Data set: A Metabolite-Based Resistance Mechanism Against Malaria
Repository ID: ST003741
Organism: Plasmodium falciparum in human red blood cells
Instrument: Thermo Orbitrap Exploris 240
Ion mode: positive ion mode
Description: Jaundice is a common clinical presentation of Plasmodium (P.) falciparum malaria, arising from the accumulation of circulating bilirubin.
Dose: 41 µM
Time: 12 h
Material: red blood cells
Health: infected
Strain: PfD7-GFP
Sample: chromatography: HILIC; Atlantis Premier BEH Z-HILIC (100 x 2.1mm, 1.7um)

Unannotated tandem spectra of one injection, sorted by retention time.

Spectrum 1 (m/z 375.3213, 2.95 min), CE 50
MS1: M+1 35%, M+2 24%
54.2586 84% | 55.3581 85% | 65.7774 85% | 95.0029 78% | 119.1720 100% | 267.1688 75%

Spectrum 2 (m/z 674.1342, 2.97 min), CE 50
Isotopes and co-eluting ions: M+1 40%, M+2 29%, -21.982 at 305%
270.9244 40% | 277.0187 44% | 497.1442 83% | 498.1486 100% | 521.1379 61% | 557.1597 79% | 616.1778 87%

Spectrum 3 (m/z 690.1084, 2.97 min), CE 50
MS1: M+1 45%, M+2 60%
196.9988 38% | 367.2180 42% | 557.1649 86% | 607.4059 39% | 616.1722 100%

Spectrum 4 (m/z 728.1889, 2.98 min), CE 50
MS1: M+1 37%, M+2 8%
199.7702 12% | 498.1501 26% | 521.1411 100% | 594.1678 68% | 612.1800 20% | 638.1579 12% | 656.1705 25%

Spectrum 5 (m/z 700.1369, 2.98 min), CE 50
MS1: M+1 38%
91.0223 92% | 95.9980 83% | 106.9264 81% | 344.3724 84% | 434.8093 100%

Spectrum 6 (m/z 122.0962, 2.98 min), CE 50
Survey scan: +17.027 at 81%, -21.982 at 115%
50.9094 5% | 52.9771 7% | 122.0964 100%

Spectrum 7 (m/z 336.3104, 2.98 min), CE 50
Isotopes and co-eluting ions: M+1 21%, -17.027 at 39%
51.7136 92% | 70.8469 80% | 82.8538 85% | 223.6129 88% | 228.4346 100%

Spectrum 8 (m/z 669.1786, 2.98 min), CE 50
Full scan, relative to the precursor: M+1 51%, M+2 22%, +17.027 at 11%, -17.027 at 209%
78.4474 32% | 152.6887 30% | 498.1509 38% | 616.1764 100%

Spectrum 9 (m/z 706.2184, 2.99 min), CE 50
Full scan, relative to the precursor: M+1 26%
194.5490 56% | 228.4286 61% | 229.5498 58% | 449.6127 61% | 498.1541 69% | 557.1636 77% | 616.1839 100%

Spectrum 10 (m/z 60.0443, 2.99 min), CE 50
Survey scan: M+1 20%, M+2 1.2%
42.0337 1% | 43.0178 36% | 60.0443 100%

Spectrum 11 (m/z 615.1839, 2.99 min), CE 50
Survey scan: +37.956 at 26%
282.3549 4% | 293.2195 4% | 481.1300 11% | 482.1336 16% | 495.1435 9% | 496.1495 57% | 496.2387 4% | 497.1554 77% | 498.1497 20% | 555.1741 4% | 556.1715 65% | 557.1649 14% | 615.1833 100%

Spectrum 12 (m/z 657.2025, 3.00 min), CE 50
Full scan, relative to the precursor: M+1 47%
73.5868 90% | 92.6034 91% | 95.7330 90% | 111.2907 94% | 112.7221 100% | 128.5883 97% | 233.4911 94% | 282.0342 93%

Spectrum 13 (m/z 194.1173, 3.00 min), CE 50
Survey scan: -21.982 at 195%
86.9104 20% | 114.1033 20% | 135.0442 100% | 135.0561 26% | 156.0400 18% | 194.1177 68%

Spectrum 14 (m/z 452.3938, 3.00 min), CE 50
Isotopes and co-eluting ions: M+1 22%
89.0595 100% | 93.9312 54% | 312.0882 55%

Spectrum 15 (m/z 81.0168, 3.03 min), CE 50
54.0337 8% | 65.9937 24% | 70.0329 8% | 81.0168 100%

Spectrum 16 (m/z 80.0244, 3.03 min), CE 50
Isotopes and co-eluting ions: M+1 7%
80.0250 100% | 80.0495 63%

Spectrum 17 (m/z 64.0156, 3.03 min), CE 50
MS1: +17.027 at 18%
48.8628 100% | 61.1041 73% | 61.5780 79%

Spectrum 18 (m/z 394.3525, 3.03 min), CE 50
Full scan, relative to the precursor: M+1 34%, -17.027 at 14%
62.6448 87% | 67.4291 96% | 110.6928 91% | 134.0972 100%

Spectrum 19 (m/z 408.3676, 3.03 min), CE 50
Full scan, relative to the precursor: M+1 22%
61.3355 68% | 70.6154 71% | 179.3473 68% | 228.4204 100% | 245.3321 71% | 377.8952 62%

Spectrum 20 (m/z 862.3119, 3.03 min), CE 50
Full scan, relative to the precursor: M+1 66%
99.8793 4% | 105.0394 4% | 237.9355 4% | 483.1269 10% | 497.1414 27% | 498.1501 54% | 557.1627 73% | 572.8106 4% | 616.1751 100% | 858.9238 3%

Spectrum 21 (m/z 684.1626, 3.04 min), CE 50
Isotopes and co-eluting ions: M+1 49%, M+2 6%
362.2686 13% | 496.1414 15% | 498.1509 24% | 521.1390 100% | 594.1671 75% | 612.1805 19% | 656.1685 36%

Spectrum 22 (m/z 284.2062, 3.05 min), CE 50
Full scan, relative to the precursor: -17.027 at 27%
64.0551 100% | 65.5903 98%

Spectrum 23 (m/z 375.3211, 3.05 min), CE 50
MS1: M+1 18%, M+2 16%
50.1418 95% | 52.7273 80% | 54.9801 100% | 60.2593 87% | 62.6314 97% | 99.5447 94% | 127.2598 89% | 196.4624 89% | 204.7259 82% | 314.3571 79% | 330.0906 83%

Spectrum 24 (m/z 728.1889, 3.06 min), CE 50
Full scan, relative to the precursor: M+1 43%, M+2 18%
87.8318 28% | 92.3531 25% | 106.6736 25% | 107.6050 22% | 139.4454 25% | 185.8686 23% | 352.5936 24% | 521.1406 100% | 594.1689 83%

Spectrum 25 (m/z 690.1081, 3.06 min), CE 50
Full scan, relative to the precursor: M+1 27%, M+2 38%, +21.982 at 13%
80.1086 34% | 123.0329 35% | 210.9986 34% | 212.0208 38% | 331.9202 42% | 346.9539 42% | 557.1638 100% | 616.1741 76%

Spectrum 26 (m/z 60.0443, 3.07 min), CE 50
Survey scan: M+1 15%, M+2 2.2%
42.0337 1% | 43.0178 36% | 60.0443 100%

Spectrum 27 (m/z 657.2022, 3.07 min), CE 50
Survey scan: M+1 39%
95.0823 97% | 97.5392 100% | 226.7384 94% | 261.5470 97% | 267.5624 84% | 571.9188 97%

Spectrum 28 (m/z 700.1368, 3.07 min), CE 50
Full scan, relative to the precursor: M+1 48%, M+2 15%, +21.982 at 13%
93.8805 93% | 121.9103 92% | 131.8498 100% | 197.8021 90% | 404.3362 90%

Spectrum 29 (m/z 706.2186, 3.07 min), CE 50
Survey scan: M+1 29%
497.1429 33% | 498.1438 46% | 557.1615 56% | 616.1711 100% | 682.8741 31%

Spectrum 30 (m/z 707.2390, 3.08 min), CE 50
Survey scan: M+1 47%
144.9215 77% | 216.9842 74% | 499.1523 75% | 558.1716 76% | 617.1821 100% | 696.2549 71%

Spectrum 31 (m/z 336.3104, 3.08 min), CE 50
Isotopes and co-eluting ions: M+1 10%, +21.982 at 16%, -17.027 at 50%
76.1222 100% | 80.0021 75% | 83.3805 76% | 87.5333 95% | 90.1069 89% | 115.5459 85% | 210.2215 75%

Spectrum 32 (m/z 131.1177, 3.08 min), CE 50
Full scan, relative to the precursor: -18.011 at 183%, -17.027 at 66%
131.1180 100% | 131.1622 23%

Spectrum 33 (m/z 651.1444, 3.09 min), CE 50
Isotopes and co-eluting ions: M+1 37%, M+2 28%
468.1026 13% | 481.1113 16% | 482.1199 24% | 483.1260 47% | 497.1411 48% | 498.1501 44% | 541.1268 27% | 542.1348 30% | 556.1553 16% | 557.1636 52% | 592.1301 20% | 615.1685 100% | 616.1797 22% | 651.1410 30%

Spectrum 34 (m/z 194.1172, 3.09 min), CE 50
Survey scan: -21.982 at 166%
107.0493 31% | 121.8601 26% | 135.0443 100% | 194.1174 69%

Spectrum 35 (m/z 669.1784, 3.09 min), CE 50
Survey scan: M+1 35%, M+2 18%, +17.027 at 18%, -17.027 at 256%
113.8927 99% | 427.4093 100% | 567.0087 99% | 616.1768 96%

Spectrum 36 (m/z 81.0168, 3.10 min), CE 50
45.0357 7% | 65.9935 33% | 74.0633 7% | 81.0170 100%

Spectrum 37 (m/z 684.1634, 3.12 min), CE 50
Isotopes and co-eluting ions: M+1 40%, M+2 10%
125.0203 22% | 394.1505 18% | 470.0085 17% | 497.1363 20% | 498.1546 24% | 521.1368 100% | 594.1707 73% | 612.1777 20%

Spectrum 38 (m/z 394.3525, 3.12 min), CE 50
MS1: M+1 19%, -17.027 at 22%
85.0842 93% | 101.6568 84% | 394.3481 100%

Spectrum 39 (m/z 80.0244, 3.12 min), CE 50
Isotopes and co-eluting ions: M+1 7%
80.0250 100% | 80.0495 78%

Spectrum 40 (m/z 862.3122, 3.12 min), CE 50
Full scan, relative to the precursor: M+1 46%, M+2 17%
468.1077 4% | 483.1272 11% | 486.6601 3% | 497.1406 31% | 498.1503 58% | 557.1630 74% | 616.1755 100% | 729.4829 3%

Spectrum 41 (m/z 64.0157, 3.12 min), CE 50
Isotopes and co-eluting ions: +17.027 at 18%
60.0256 98% | 60.4754 100%

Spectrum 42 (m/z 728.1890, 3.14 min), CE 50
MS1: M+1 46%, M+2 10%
89.1499 21% | 96.5731 23% | 104.4618 19% | 175.6547 23% | 521.1389 100% | 565.1787 20% | 594.1761 28%

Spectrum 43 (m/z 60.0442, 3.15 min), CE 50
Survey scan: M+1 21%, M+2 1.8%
42.0338 1% | 43.0178 32% | 60.0443 100%

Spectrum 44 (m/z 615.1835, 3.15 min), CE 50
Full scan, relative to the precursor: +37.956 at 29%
306.9509 5% | 329.9337 5% | 376.9440 5% | 467.1064 7% | 468.1058 6% | 470.1334 5% | 482.1342 18% | 495.1421 7% | 496.1496 55% | 497.1566 69% | 498.1494 17% | 556.1693 73% | 557.1652 18% | 615.1833 100%

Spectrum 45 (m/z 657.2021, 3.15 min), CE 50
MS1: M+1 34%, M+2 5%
115.8685 100% | 171.1173 78% | 320.4743 90% | 321.4723 89%

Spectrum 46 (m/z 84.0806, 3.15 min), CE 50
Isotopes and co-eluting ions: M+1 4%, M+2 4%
42.0338 100%

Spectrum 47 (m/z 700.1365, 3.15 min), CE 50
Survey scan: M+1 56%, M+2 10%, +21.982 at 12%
91.3802 97% | 266.9182 100%

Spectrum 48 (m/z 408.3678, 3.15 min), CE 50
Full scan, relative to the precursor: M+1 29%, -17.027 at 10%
78.0182 87% | 99.3915 100% | 105.7736 86% | 107.6444 83% | 328.0410 81%

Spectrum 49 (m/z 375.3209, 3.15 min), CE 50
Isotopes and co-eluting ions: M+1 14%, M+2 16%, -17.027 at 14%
61.3487 87% | 62.8027 76% | 63.4319 86% | 66.7054 88% | 68.9133 76% | 86.3076 76% | 118.6417 86% | 123.2362 79% | 257.5764 100% | 265.1631 90%

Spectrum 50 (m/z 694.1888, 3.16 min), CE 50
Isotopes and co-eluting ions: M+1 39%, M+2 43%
93.0345 63% | 95.0247 66% | 104.9537 63% | 329.1049 59% | 497.1344 73% | 557.1647 100% | 570.1143 61% | 616.1755 100%

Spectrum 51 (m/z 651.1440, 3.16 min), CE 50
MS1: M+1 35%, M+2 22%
468.1067 10% | 482.1182 26% | 483.1258 47% | 497.1441 44% | 498.1499 49% | 541.1302 25% | 542.1396 26% | 556.1569 14% | 557.1639 46% | 592.1339 18% | 600.1449 14% | 615.1680 100% | 616.1787 15% | 651.1462 24%

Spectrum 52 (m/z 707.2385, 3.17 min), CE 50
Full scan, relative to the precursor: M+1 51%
310.9977 78% | 408.3152 76% | 498.1500 100% | 617.1899 96%

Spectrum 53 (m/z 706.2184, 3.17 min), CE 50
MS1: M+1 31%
81.0559 25% | 288.3381 30% | 498.1529 54% | 557.1631 62% | 616.1746 100%

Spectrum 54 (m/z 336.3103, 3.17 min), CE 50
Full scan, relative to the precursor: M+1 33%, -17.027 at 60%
51.7029 100% | 104.3211 87% | 106.5163 82% | 139.4552 82%

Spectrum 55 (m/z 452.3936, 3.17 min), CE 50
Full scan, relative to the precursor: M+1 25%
52.7683 57% | 57.7303 64% | 74.9471 58% | 89.0594 100% | 90.5885 69% | 94.3992 73% | 102.1529 73% | 158.6507 56%

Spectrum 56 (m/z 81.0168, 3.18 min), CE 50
63.0064 10% | 65.9935 20% | 69.9249 7% | 81.0167 100%

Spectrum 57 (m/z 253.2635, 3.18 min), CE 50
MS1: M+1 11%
66.6244 18% | 74.9239 17% | 85.0759 32% | 86.8326 17% | 87.8181 18% | 148.5399 17% | 167.7733 16% | 253.2655 100%

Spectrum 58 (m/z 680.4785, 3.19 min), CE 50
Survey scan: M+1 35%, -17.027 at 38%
78.0255 77% | 151.8190 86% | 178.2002 75% | 195.9292 80% | 396.3214 100% | 561.5692 89%

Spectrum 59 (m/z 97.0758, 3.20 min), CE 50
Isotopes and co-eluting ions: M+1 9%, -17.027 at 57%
54.5664 10% | 97.0758 100%

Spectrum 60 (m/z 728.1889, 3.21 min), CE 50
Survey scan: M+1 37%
218.9724 60% | 446.2587 70% | 594.1627 100% | 707.8218 66%
